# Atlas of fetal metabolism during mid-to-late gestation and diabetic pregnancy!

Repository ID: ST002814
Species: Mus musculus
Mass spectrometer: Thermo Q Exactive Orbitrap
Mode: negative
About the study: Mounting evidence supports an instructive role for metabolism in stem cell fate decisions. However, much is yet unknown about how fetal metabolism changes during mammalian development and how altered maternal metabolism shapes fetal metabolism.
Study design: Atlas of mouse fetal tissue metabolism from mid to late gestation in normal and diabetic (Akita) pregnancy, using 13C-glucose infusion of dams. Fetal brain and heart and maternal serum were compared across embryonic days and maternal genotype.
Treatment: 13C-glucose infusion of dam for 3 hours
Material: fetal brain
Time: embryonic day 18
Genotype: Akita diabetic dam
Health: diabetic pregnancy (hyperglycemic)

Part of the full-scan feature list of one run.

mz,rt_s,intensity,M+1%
632.1506,324,2.7e4,-
193.0709,324,2.4e4,-
429.0494,324,2.2e4,-
447.0907,324,2.0e4,-
406.0730,324,2.0e4,-
249.1489,324,1.9e4,-
409.0741,324,1.9e4,-
437.0372,324,1.8e4,-
163.0599,327,9.6e4,-
420.1268,327,8.7e4,19
369.0600,327,6.3e4,-
359.0745,327,5.4e4,-
261.0116,327,3.7e4,-
388.0805,327,3.7e4,-
399.0502,327,3.0e4,-
373.1005,327,2.3e4,-
113.0342,327,1.9e4,-
114.9567,327,1.6e4,-
324.9921,327,1.5e4,-
432.1059,327,1.5e4,-
146.0809,330,1.7e5,-
190.9892,330,1.3e5,-
199.0656,330,1.2e5,-
198.9609,330,1.2e5,-
116.0562,330,9.4e4,-
182.9878,330,9.4e4,-
148.0615,330,5.5e4,-
391.0322,330,5.3e4,-
116.0654,330,4.5e4,-
277.0242,330,4.4e4,-
158.0207,330,3.9e4,-
129.0126,330,3.9e4,-
184.9322,330,3.7e4,-
191.0302,330,3.7e4,-
157.0243,330,3.3e4,-
94.9690,330,2.8e4,-
413.0455,330,2.7e4,-
465.0878,330,2.4e4,-
450.9471,330,2.3e4,-
514.0979,330,1.4e4,-
171.0651,333,1.3e5,11
159.0285,333,1.1e5,-
435.0882,333,1.1e5,-
116.0662,333,7.1e4,-
371.9736,333,6.7e4,-
184.9862,333,3.4e4,-
261.0053,333,3.3e4,-
264.0597,333,3.1e4,-
125.0342,333,2.9e4,-
402.1064,333,2.3e4,-
384.0600,333,2.0e4,-
280.1043,333,1.6e4,-
351.0704,336,1.6e5,14
433.1219,336,7.1e4,-
129.0563,336,6.3e4,-
265.0437,336,5.0e4,-
364.9840,336,4.3e4,-
236.0592,336,4.2e4,-
187.0962,336,4.1e4,-
412.1086,336,3.8e4,-
129.0130,336,3.6e4,-
191.0075,336,3.6e4,-
213.0007,336,3.6e4,-
199.0086,336,3.0e4,-
171.0401,336,2.9e4,-
217.0150,336,2.2e4,-
128.0864,336,2.0e4,-
128.1085,336,2.0e4,-
127.0751,336,1.9e4,-
205.1589,336,1.4e4,-
230.9854,336,1.4e4,-
116.0568,339,1.2e5,-
343.0524,339,9.1e4,-
191.0277,339,8.1e4,-
116.1043,339,7.5e4,-
116.0746,339,5.8e4,-
184.9669,339,5.4e4,-
250.0715,339,5.1e4,-
129.0577,339,3.9e4,-
116.0738,339,3.4e4,-
433.1929,339,3.3e4,-
279.0980,339,2.7e4,-
116.0758,339,2.3e4,-
190.9844,339,2.3e4,-
81.0444,339,1.9e4,-
327.0438,339,1.6e4,-
160.9480,339,1.3e4,-
386.1812,339,1.1e4,-
233.0771,343,1.2e5,-
191.0897,343,7.6e4,-
190.9919,343,7.1e4,-
376.1174,343,6.0e4,-
191.0259,343,5.6e4,-
143.0449,343,4.8e4,-
317.0984,343,3.8e4,-
168.0628,343,3.0e4,-
308.0983,343,2.6e4,-
454.1492,343,2.5e4,-
116.0528,343,2.4e4,-
252.0457,343,2.3e4,-
129.0220,343,2.1e4,-
137.0262,343,2.1e4,-
395.0944,343,2.0e4,-
384.0959,343,1.9e4,-
152.0219,343,1.9e4,-
182.9763,343,1.8e4,-
174.9765,343,1.5e4,-
220.9354,343,1.3e4,-
185.1537,343,1.3e4,-
190.9495,346,1.2e5,-
182.9912,346,9.7e4,-
128.9790,346,6.8e4,-
184.9875,346,3.5e4,-
298.9129,346,2.4e4,-
215.0553,346,2.2e4,-
365.0828,346,2.1e4,-
166.0604,346,1.8e4,-
94.9823,346,1.4e4,-
151.0742,346,1.2e4,-
191.0493,349,7.8e4,-
165.0756,349,6.6e4,-
345.0218,349,4.2e4,-
173.9565,349,3.2e4,-
134.9717,349,2.8e4,-
190.9813,349,2.4e4,-
194.9390,349,1.8e4,-
158.1256,349,1.7e4,-
86.0233,349,1.6e4,-
310.1290,349,1.5e4,-
293.9966,352,1.5e5,-
365.0353,352,1.1e5,14
784.1483,352,8.8e4,32
114.0678,352,6.1e4,-
175.0714,352,5.8e4,-
122.9744,352,5.8e4,-
154.9460,352,4.4e4,-
232.9237,352,3.5e4,-
361.1244,352,3.4e4,-
201.0759,352,3.1e4,-
370.0440,352,2.8e4,-
221.0593,352,2.8e4,-
192.0869,352,2.8e4,-
172.0454,352,2.8e4,-
250.9858,352,2.0e4,-
178.0166,352,1.9e4,-
455.0962,352,1.9e4,-
364.0515,352,1.9e4,-
197.9567,352,1.8e4,-
105.0179,355,1.4e5,-
236.0041,355,1.1e5,-
187.1077,355,1.1e5,-
194.9048,355,7.8e4,-
116.9271,355,7.4e4,-
225.0544,355,7.3e4,-
171.0764,355,5.6e4,-
302.1351,355,4.6e4,-
140.9850,355,4.4e4,-
391.5704,355,3.8e4,-
253.0307,355,3.3e4,-
306.0831,355,3.2e4,-
342.0418,355,3.2e4,-
341.0717,355,3.1e4,-
360.1043,355,3.1e4,-
352.0335,355,2.9e4,-
400.0904,355,2.9e4,-
114.0600,355,2.5e4,-
313.0038,355,2.5e4,-
174.9535,355,2.2e4,-
302.0538,355,2.1e4,-
411.0887,355,1.8e4,-
243.0868,355,1.7e4,-
283.0777,355,1.7e4,-
296.9970,355,1.6e4,-
283.0292,355,1.4e4,-
232.0642,359,7.8e4,-
254.0331,359,7.6e4,-
242.0403,359,7.5e4,-
145.0605,359,7.4e4,-
177.0394,359,7.2e4,-
413.1354,359,7.2e4,-
429.1503,359,6.3e4,-
336.8977,359,6.0e4,-
390.9805,359,5.8e4,-
142.0496,359,3.7e4,-
373.9703,359,3.7e4,-
406.9015,359,3.6e4,-
362.9687,359,3.4e4,-
160.0061,359,3.2e4,-
317.1121,359,3.1e4,-
182.9802,359,3.0e4,-
235.9528,359,2.8e4,-
220.0817,359,2.6e4,-
115.0517,359,2.5e4,-
276.0539,359,2.5e4,-
297.1448,359,2.5e4,-
602.2409,359,2.2e4,-
278.0809,359,2.2e4,-
278.0876,359,1.5e4,-
423.0885,359,1.4e4,-
381.0302,362,1.9e5,14
361.1399,362,1.5e5,-
399.0957,362,1.3e5,-
131.0448,362,1.3e5,-
88.0390,362,1.2e5,-
222.0432,362,1.1e5,18
594.2091,362,1.0e5,-
405.1034,362,9.5e4,21
226.0382,362,8.0e4,-
138.0217,362,8.0e4,-
282.0838,362,7.5e4,-
184.0603,362,7.5e4,-
586.1776,362,6.5e4,-
333.0115,362,6.3e4,-
212.0223,362,6.3e4,-
114.0505,362,5.9e4,-
332.1345,362,5.5e4,-
218.0215,362,5.5e4,-
217.1184,362,4.6e4,-
205.0818,362,4.3e4,-
312.1194,362,3.9e4,-
305.0619,362,3.8e4,-
414.0705,362,3.7e4,-
392.0579,362,3.7e4,-
255.0342,362,3.2e4,-
240.0539,362,3.1e4,-
432.0082,362,2.9e4,-
246.1090,362,2.8e4,-
421.0770,362,2.7e4,-
166.0168,362,2.6e4,-
402.0926,362,2.3e4,-
134.0449,362,2.1e4,-
329.1236,362,2.1e4,-
363.0202,362,2.0e4,-
182.9437,362,1.5e4,-
112.0390,362,1.5e4,-
354.0823,365,2.1e5,19
270.0649,365,2.0e5,-
252.1083,365,1.2e5,-
182.9958,365,8.4e4,-
114.0232,365,7.6e4,-
216.0867,365,6.7e4,-
371.1088,365,6.6e4,-
178.0534,365,3.6e4,-
382.0618,365,3.6e4,-
401.1556,365,2.9e4,-
236.0233,365,2.7e4,-
201.0869,365,2.4e4,-
196.0277,365,2.1e4,-
244.1183,365,1.9e4,-
401.0932,365,1.6e4,-
394.0745,365,1.4e4,-
295.0835,368,2.1e5,-
334.9908,368,1.5e5,-
135.0706,368,1.5e5,-
522.2443,368,1.2e5,-
316.9801,368,1.2e5,-
141.0656,368,1.2e5,-
544.2267,368,8.7e4,-
180.1300,368,8.2e4,-
229.0473,368,7.4e4,-
114.0875,368,7.3e4,-
520.2650,368,6.3e4,-
369.0977,368,5.7e4,-
294.0873,368,5.6e4,-
180.0579,368,5.5e4,-
163.0388,368,5.3e4,-
180.0915,368,4.8e4,-
333.9946,368,3.9e4,-
542.2469,368,3.7e4,-
238.0065,368,3.6e4,-
315.9837,368,3.4e4,-
144.0653,368,3.2e4,-
277.0859,368,2.9e4,-
174.0762,368,2.3e4,-
241.0934,368,2.1e4,-
202.0824,368,2.0e4,-
124.0060,368,1.7e4,-
196.0733,371,1.8e5,-
239.0029,371,1.5e5,-
308.9945,371,1.4e5,-
134.9882,371,1.2e5,-
339.1916,371,1.2e5,-
159.0762,371,9.8e4,-
135.0230,371,9.5e4,-
290.0876,371,8.7e4,-
363.1530,371,7.3e4,-
167.0121,371,7.3e4,-
135.0340,371,6.1e4,-
114.0183,371,4.0e4,-
324.0566,371,4.0e4,-
378.1034,371,3.9e4,-
552.2581,371,3.8e4,-
356.1192,371,3.3e4,-
135.0496,371,3.2e4,-
361.1735,371,2.9e4,-
120.0653,371,2.8e4,-
232.0931,371,2.7e4,-
330.0662,371,2.5e4,-
283.0678,371,2.4e4,-
162.0395,371,2.1e4,-
164.0375,374,1.8e5,-
309.0458,374,1.7e5,15
252.0653,374,1.4e5,14
326.0720,374,8.6e4,19
279.0524,374,6.0e4,-
356.0649,374,4.3e4,-
502.2756,374,3.6e4,-
271.0675,374,3.1e4,-
331.0698,374,3.0e4,-
178.1076,374,2.5e4,-
182.9764,374,1.8e4,-
158.1173,377,1.4e5,-
360.1294,377,1.1e5,-
99.0438,377,1.1e5,-
73.0281,377,1.0e5,-
227.1028,377,7.7e4,-
141.0155,377,7.2e4,-
345.1031,377,6.7e4,-
347.0575,377,5.4e4,-
203.1029,377,5.0e4,-
160.0966,377,4.7e4,-
362.1019,377,4.5e4,-
327.1586,377,4.4e4,-
185.0057,377,4.3e4,-
262.1292,377,4.2e4,-
342.1187,377,4.1e4,-
339.1097,377,3.7e4,-
206.1022,377,3.5e4,-
193.0708,377,3.4e4,-
201.1234,377,2.0e4,-
365.1192,380,1.4e5,-
383.1130,380,1.2e5,-
135.0692,380,1.0e5,-
347.1090,380,1.0e5,-
245.1136,380,9.7e4,-
135.0111,380,9.5e4,-
211.0385,380,7.9e4,-
195.0740,380,4.6e4,-
175.0238,380,4.2e4,-
318.1028,380,3.8e4,-
144.1017,380,3.5e4,-
135.0215,380,3.0e4,-
397.1153,380,2.9e4,-
364.1350,380,2.5e4,-
287.0647,380,2.4e4,-
334.1975,380,2.4e4,-
72.9917,380,1.8e4,-
353.1558,383,2.0e5,22
133.0129,383,1.4e5,-
361.0064,383,9.9e4,16
103.0023,383,8.5e4,-
135.0440,383,6.1e4,-
347.0248,383,4.4e4,-
191.0549,383,4.0e4,-
193.0344,383,3.7e4,-
373.1244,383,3.0e4,-
360.0100,383,3.0e4,-
349.1609,383,2.8e4,-
326.0879,383,2.6e4,-
417.1871,383,2.6e4,-
321.1128,383,2.5e4,-
137.9853,383,2.1e4,-
319.1062,383,2.0e4,-
166.0605,383,1.5e4,-
208.0454,383,1.4e4,-
283.0293,386,1.0e5,-
154.0165,386,8.6e4,-
322.0818,386,8.3e4,-
366.1079,386,6.1e4,-
153.0155,386,5.9e4,-
353.0718,386,5.1e4,-
242.0510,386,5.0e4,-
355.0513,386,4.5e4,-
158.0447,386,3.9e4,-
389.0929,386,3.8e4,-
341.0717,386,3.2e4,-
325.0402,386,3.2e4,-
197.0212,386,3.2e4,-
182.0651,386,2.7e4,-
238.0498,386,2.6e4,-
184.8950,386,2.6e4,-
359.1188,386,2.5e4,-
282.0331,386,2.4e4,-
185.0752,386,2.3e4,-
303.0577,389,2.2e5,11
437.0691,389,1.1e5,-
413.0706,389,9.6e4,-
347.0840,389,6.6e4,-
341.0367,389,5.8e4,-
455.0795,389,5.5e4,-
267.0247,389,5.5e4,-
168.0172,389,4.6e4,-
403.0273,389,4.2e4,-
94.9916,389,2.9e4,-
253.0924,389,2.8e4,-
74.9924,389,2.5e4,-
94.9691,389,2.5e4,-
134.9598,389,2.3e4,-
173.0809,389,2.3e4,-
166.0299,389,1.8e4,-
